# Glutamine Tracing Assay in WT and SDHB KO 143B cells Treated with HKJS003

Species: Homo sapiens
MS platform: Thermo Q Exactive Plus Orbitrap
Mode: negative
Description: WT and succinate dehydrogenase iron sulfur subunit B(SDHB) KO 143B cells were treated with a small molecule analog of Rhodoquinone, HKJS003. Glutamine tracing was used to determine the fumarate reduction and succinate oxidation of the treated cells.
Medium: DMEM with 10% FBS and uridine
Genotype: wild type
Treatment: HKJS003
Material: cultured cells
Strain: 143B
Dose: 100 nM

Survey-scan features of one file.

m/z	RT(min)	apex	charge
182.996	9.20	1.9e5	-
613.141	9.20	1.1e5	-
684.053	9.20	8.1e4	1
706.002	9.20	6.0e4	-
481.167	9.21	3.1e5	1
628.058	9.21	3.0e5	1
495.183	9.21	2.7e5	1
614.138	9.23	2.5e5	1
180.899	9.23	9.2e4	-
380.945	9.23	7.9e4	-
270.914	9.23	7.8e4	-
357.000	9.23	7.3e4	-
130.094	9.23	6.8e4	-
127.039	9.23	5.3e4	-
398.956	9.23	4.1e5	1
246.968	9.23	2.6e5	-
258.039	9.23	1.7e5	-
228.957	9.23	7.6e4	-
286.927	9.23	7.1e4	-
269.916	9.25	2.8e5	1
346.894	9.25	2.1e5	1
266.922	9.25	1.2e5	-
174.946	9.25	9.4e4	-
178.884	9.25	8.9e4	-
87.039	9.25	6.7e4	-
631.060	9.25	6.1e4	-
320.029	9.25	2.0e5	-
399.010	9.25	1.6e5	-
328.937	9.27	1.4e5	1
203.068	9.27	1.1e5	-
324.946	9.27	8.9e4	-
481.092	9.27	8.0e4	-
476.075	9.27	6.1e4	1
315.013	9.27	5.7e4	-
482.089	9.28	5.3e4	-
202.072	9.30	4.3e5	-
94.003	9.30	3.2e5	-
134.071	9.30	2.2e5	-
115.014	9.30	2.0e5	-
191.057	9.30	1.9e5	-
132.019	9.30	1.8e5	-
140.046	9.30	1.6e5	-
135.067	9.30	1.6e5	-
137.046	9.30	1.1e5	-
176.057	9.30	1.1e5	-
169.051	9.30	1.0e5	-
97.003	9.30	1.0e5	-
232.084	9.30	9.6e4	-
203.057	9.30	8.8e4	-
172.051	9.30	7.9e4	-
259.064	9.30	7.8e4	-
162.030	9.30	7.8e4	-
148.062	9.30	7.4e4	-
287.129	9.30	7.4e4	-
180.077	9.30	7.2e4	-
189.041	9.30	7.2e4	-
213.149	9.30	7.0e4	-
185.046	9.30	6.8e4	-
150.023	9.30	6.7e4	-
253.084	9.30	6.4e4	-
219.088	9.30	6.3e4	-
172.070	9.30	6.2e4	-
169.086	9.30	6.0e4	-
126.019	9.30	5.9e4	-
83.013	9.30	5.9e4	-
120.011	9.30	5.4e4	-
445.123	9.30	8.1e4	-
281.116	9.30	5.3e4	-
249.956	9.32	3.5e5	-
204.963	9.32	2.1e5	-
239.016	9.32	2.1e5	-
152.034	9.32	1.7e5	-
286.132	9.32	8.5e4	-
244.939	9.32	7.9e4	-
371.898	9.33	8.7e4	-
370.899	9.33	7.5e4	-
104.033	9.35	4.3e5	-
233.078	9.35	1.5e5	-
115.920	9.35	1.0e5	-
349.993	9.35	6.2e4	-
155.070	9.35	6.2e4	-
369.899	9.35	5.4e4	-
172.012	9.37	1.9e5	-
373.899	9.37	1.1e5	-
281.139	9.37	8.2e4	-
133.065	9.37	7.4e4	-
162.893	9.37	5.7e4	-
106.068	9.37	5.5e4	-
297.107	9.37	2.1e5	1
257.115	9.37	1.6e5	1
232.953	9.37	1.5e5	-
367.900	9.37	6.9e4	-
262.131	9.37	6.1e4	-
375.051	9.37	5.7e4	-
278.135	9.37	5.2e4	-
260.089	9.39	1.1e5	-
302.124	9.39	1.0e5	-
79.029	9.39	6.2e4	-
109.003	9.39	6.1e4	-
220.084	9.39	5.6e4	-
306.990	9.39	5.4e4	-
187.062	9.42	3.6e5	-
133.040	9.42	3.3e5	-
146.071	9.42	3.1e5	-
119.024	9.42	3.0e5	-
177.077	9.42	2.9e5	-
146.035	9.42	2.9e5	-
216.089	9.42	2.8e5	-
137.026	9.42	2.7e5	-
116.024	9.42	2.7e5	-
201.078	9.42	2.5e5	-
214.073	9.42	2.4e5	-
158.046	9.42	2.3e5	-
240.871	9.42	2.1e5	-
120.019	9.42	2.1e5	-
212.094	9.42	1.8e5	-
178.061	9.42	1.7e5	-
196.062	9.42	1.7e5	-
174.078	9.42	1.7e5	-
229.083	9.42	1.7e5	-
200.094	9.42	1.6e5	-
237.871	9.42	1.5e5	-
203.093	9.42	1.5e5	-
200.057	9.42	1.4e5	-
205.072	9.42	1.4e5	-
142.040	9.42	1.4e5	-
204.089	9.42	1.3e5	-
193.073	9.42	1.2e5	-
203.057	9.42	1.1e5	-
176.082	9.42	1.1e5	-
188.093	9.42	1.0e5	-
177.041	9.42	9.9e4	-
217.073	9.42	9.4e4	-
90.970	9.42	9.3e4	-
149.035	9.42	8.9e4	-
117.045	9.42	8.6e4	-
155.045	9.42	8.4e4	-
158.054	9.42	8.4e4	-
170.046	9.42	8.2e4	-
137.046	9.42	8.0e4	-
176.057	9.42	8.0e4	-
178.073	9.42	7.4e4	-
242.873	9.42	7.3e4	-
219.088	9.42	7.1e4	-
180.077	9.42	7.0e4	-
227.068	9.42	6.9e4	-
151.039	9.42	6.9e4	-
149.054	9.42	6.9e4	-
126.019	9.42	6.8e4	-
104.024	9.42	6.8e4	-
218.104	9.42	6.5e4	-
218.068	9.42	6.3e4	-
234.100	9.42	6.3e4	-
279.139	9.42	5.7e4	-
231.089	9.42	5.6e4	-
139.014	9.42	5.5e4	-
178.902	9.42	5.4e4	-
199.097	9.42	5.3e4	-
236.870	9.42	8.3e4	-
114.933	9.44	2.2e5	-
238.870	9.44	1.5e5	-
154.946	9.44	9.4e4	-
202.119	9.44	6.6e4	-
162.959	9.44	6.6e4	-
84.019	9.44	6.2e4	-
141.066	9.44	5.8e4	-
238.095	9.44	5.5e4	-
333.075	9.44	5.3e4	-
172.957	9.47	3.6e5	-
134.894	9.47	2.9e5	-
192.911	9.47	2.0e5	-
74.992	9.47	1.6e5	-
234.872	9.47	1.2e5	-
118.926	9.47	1.2e5	-
273.884	9.47	1.0e5	-
136.891	9.47	9.8e4	-
239.871	9.47	7.9e4	-
87.019	9.47	5.5e4	-
219.062	9.49	2.1e5	-
99.925	9.49	1.5e5	-
236.988	9.49	1.2e5	-
196.903	9.49	1.1e5	-
143.915	9.49	1.1e5	-
239.998	9.49	9.3e4	-
80.010	9.49	6.0e4	-
162.893	9.49	5.7e4	-
241.002	9.50	5.3e4	-
314.966	9.51	8.0e4	-
103.002	9.51	7.2e4	-
350.861	9.51	6.7e4	-
243.042	9.51	5.7e4	-
317.976	9.51	5.3e4	-
234.914	9.52	5.7e4	-
328.937	9.54	3.3e5	1
274.873	9.54	3.2e5	-
432.985	9.54	1.5e5	1
232.939	9.54	1.1e5	-
323.042	9.54	9.9e4	-
235.949	9.54	7.6e4	-
252.924	9.54	7.4e4	-
